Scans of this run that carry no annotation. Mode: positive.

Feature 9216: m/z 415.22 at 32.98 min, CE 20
    (119.09 1000)

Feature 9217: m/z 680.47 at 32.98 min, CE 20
    (607.40 222)
    (663.46 1000)
    (664.47 494)
    (665.47 127)

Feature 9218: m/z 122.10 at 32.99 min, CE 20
    (122.10 1000)

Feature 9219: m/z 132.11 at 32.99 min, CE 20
    (86.10 1000)
    (89.08 230)

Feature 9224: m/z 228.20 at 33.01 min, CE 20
    (83.09 458)
    (95.09 1000)
    (109.11 419)

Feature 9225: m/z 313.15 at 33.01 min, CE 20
    (91.06 1000)

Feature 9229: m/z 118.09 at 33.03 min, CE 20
    (72.08 1000)

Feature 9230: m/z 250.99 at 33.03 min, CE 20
    (196.97 635)
    (223.98 1000)
    (241.99 836)
    (250.99 626)

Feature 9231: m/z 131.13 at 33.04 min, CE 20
    (84.08 224)
    (86.10 1000)
    (89.08 267)

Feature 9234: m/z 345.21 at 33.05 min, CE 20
    (313.28 1000)

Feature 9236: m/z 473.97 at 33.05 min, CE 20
    (464.97 858)
    (473.96 1000)

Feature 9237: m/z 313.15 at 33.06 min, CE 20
    (91.06 1000)
    (311.21 427)

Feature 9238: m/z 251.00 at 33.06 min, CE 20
    (196.97 705)
    (223.98 855)
    (241.99 1000)
    (250.99 475)

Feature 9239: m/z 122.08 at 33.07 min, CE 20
    (122.10 1000)

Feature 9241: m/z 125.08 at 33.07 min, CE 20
    (125.08 1000)

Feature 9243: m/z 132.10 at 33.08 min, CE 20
    (69.07 230)
    (86.10 1000)

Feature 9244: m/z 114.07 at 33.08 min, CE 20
    (70.07 1000)
    (114.07 691)

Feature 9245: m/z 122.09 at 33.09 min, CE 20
    (122.10 1000)

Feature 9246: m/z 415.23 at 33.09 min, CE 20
    (119.09 1000)

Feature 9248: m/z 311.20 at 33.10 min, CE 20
    (91.06 1000)
    (149.03 267)
    (223.12 233)
    (311.21 407)

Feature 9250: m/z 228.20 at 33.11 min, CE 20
    (67.06 563)
    (69.07 523)
    (81.07 716)
    (83.09 470)
    (95.09 1000)
    (109.11 578)

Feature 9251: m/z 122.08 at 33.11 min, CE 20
    (122.10 1000)

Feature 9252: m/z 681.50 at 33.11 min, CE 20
    (607.40 215)
    (663.46 1000)
    (664.47 447)
    (665.47 88)

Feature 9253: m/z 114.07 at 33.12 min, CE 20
    (70.07 1000)
    (114.07 835)

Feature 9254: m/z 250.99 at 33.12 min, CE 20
    (196.97 505)
    (223.98 1000)
    (241.99 716)
    (250.99 663)

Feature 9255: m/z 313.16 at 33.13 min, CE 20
    (91.06 1000)
    (149.03 355)
    (311.21 260)

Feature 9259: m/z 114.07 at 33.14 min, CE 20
    (70.07 1000)
    (114.07 542)

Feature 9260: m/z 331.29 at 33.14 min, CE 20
    (91.06 1000)
    (149.03 413)

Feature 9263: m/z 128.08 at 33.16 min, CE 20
    (84.08 1000)

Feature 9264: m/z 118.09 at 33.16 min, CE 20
    (70.07 161)
    (72.08 1000)

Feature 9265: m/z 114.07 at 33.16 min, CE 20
    (70.07 868)
    (114.07 1000)

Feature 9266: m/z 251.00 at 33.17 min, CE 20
    (196.97 472)
    (223.98 1000)
    (241.99 736)
    (250.99 391)

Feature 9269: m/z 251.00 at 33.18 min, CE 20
    (196.97 647)
    (223.98 1000)
    (241.99 968)
    (251.00 596)

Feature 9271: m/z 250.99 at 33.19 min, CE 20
    (196.97 653)
    (223.98 1000)
    (241.99 967)
    (250.99 520)

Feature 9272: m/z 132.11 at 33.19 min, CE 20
    (86.10 1000)
    (89.08 227)

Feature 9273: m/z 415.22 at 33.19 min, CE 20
    (119.09 1000)

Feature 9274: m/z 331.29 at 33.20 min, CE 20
    (91.06 1000)
    (149.03 639)

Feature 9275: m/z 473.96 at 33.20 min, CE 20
    (464.97 652)
    (473.97 1000)

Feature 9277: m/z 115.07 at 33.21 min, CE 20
    (70.07 700)
    (72.08 1000)

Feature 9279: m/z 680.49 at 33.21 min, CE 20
    (607.40 204)
    (608.40 80)
    (663.46 1000)
    (664.47 486)
    (665.47 129)

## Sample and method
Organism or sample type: Homo sapiens
Acquired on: Bruker Impact II QqTOF
Study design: Serum metabolomics of adults with NAFLD-related cirrhosis, grouped as compensated or decompensated at baseline. The study asks whether serum metabolic signatures support gut microbial signatures of hepatic decompensation.
Material: serum
Method: HILIC; SeQuant ZIC-pHILIC Column; Bruker Impact II QqTOF
Clinical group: compensated NAFLD-related cirrhosis
This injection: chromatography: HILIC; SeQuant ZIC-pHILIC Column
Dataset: Cirrhosis-related metabolomics study
